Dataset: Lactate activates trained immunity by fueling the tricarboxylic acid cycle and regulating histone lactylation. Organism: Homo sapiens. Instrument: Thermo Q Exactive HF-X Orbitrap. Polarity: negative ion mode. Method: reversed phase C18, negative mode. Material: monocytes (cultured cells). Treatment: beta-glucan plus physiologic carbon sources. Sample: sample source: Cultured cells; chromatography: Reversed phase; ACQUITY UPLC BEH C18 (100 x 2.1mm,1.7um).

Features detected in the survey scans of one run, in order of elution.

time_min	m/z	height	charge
12.90	104.954	1.1e4	-
12.90	322.914	1.1e4	-
12.90	152.979	1.1e4	-
12.90	250.887	9.0e3	-
12.90	192.891	8.1e3	-
12.90	253.887	7.8e3	-
12.91	102.957	3.4e4	-
12.91	165.020	3.3e4	-
12.91	254.927	2.4e4	-
12.91	161.895	1.7e4	-
12.91	190.956	1.7e4	-
12.91	164.896	1.6e4	-
12.91	138.939	8.5e3	-
12.92	140.984	1.5e4	-
12.93	142.979	4.7e4	-
12.93	94.981	3.3e4	-
12.93	119.947	1.1e4	-
12.93	226.966	7.3e3	-
12.94	164.958	2.3e4	-
12.94	124.969	1.5e4	-
12.94	141.983	1.1e4	-
12.94	80.975	9.9e3	-
12.96	96.970	9.8e4	-
12.96	108.997	3.6e4	-
12.96	166.980	7.9e3	-
12.97	186.986	1.1e4	-
12.97	168.976	1.1e4	-
12.97	134.865	9.8e3	-
12.99	132.868	1.5e4	-
12.99	243.873	1.2e4	-
13.00	143.916	2.7e4	-
13.00	241.871	2.4e4	-
13.00	99.926	1.6e4	-
13.00	160.977	1.1e4	-
13.00	85.030	8.5e3	-
13.01	239.872	2.0e5	-
13.01	236.871	2.0e5	-
13.01	235.872	1.6e4	-
13.02	158.979	7.1e4	-
13.02	244.870	8.5e3	-
13.02	94.981	6.9e4	-
13.02	200.951	1.7e4	-
13.02	173.010	1.4e4	-
13.03	196.977	2.2e4	-
13.03	76.970	1.2e4	-
13.03	195.914	9.1e3	-
13.04	110.976	3.5e4	-
13.04	201.950	1.3e4	-
13.04	242.944	8.6e3	-
13.04	219.960	7.3e3	-
13.05	191.020	1.9e5	-
13.05	202.946	5.3e4	-
13.05	186.974	2.5e4	-
13.05	242.868	1.6e4	-
13.05	176.950	1.4e4	-
13.05	115.004	1.4e4	-
13.05	132.031	1.2e4	-
13.05	190.036	1.1e4	-
13.05	146.046	9.4e3	-
13.05	116.983	7.6e3	-
13.06	133.015	8.7e4	-
13.06	88.988	7.8e4	-
13.06	112.938	5.4e4	-
13.06	116.929	3.9e4	-
13.06	98.966	3.9e4	-
13.06	311.857	2.5e4	-
13.06	354.882	9.0e3	-
13.06	174.938	8.1e3	-
13.07	312.856	6.6e4	-
13.07	310.855	4.3e4	-
13.07	343.996	3.9e4	1
13.07	110.976	2.8e4	-
13.07	350.915	1.2e4	-
13.08	220.957	2.3e4	-
13.08	176.943	2.1e4	-
13.08	248.910	8.9e3	-
13.09	154.948	6.8e4	-
13.09	254.920	1.1e4	-
13.09	177.904	1.0e4	-
13.09	78.959	5.9e4	-
13.09	208.961	9.0e3	-
13.10	414.888	9.3e3	-
13.11	191.020	1.7e5	-
13.11	110.986	4.0e4	-
13.11	174.041	1.5e4	-
13.12	306.858	3.9e4	-
13.13	88.988	8.8e4	-
13.13	124.041	5.2e4	-
13.13	309.857	4.2e4	-
13.13	140.918	3.2e4	-
13.13	308.856	2.4e4	-
13.13	273.891	1.2e4	-
13.13	387.834	7.4e3	-
13.14	112.052	1.6e5	-
13.14	96.970	1.1e5	-
13.14	314.858	2.4e4	-
13.14	200.944	1.3e4	-
13.14	188.057	1.0e4	-
13.14	356.882	9.8e3	-
13.14	226.928	8.5e3	-
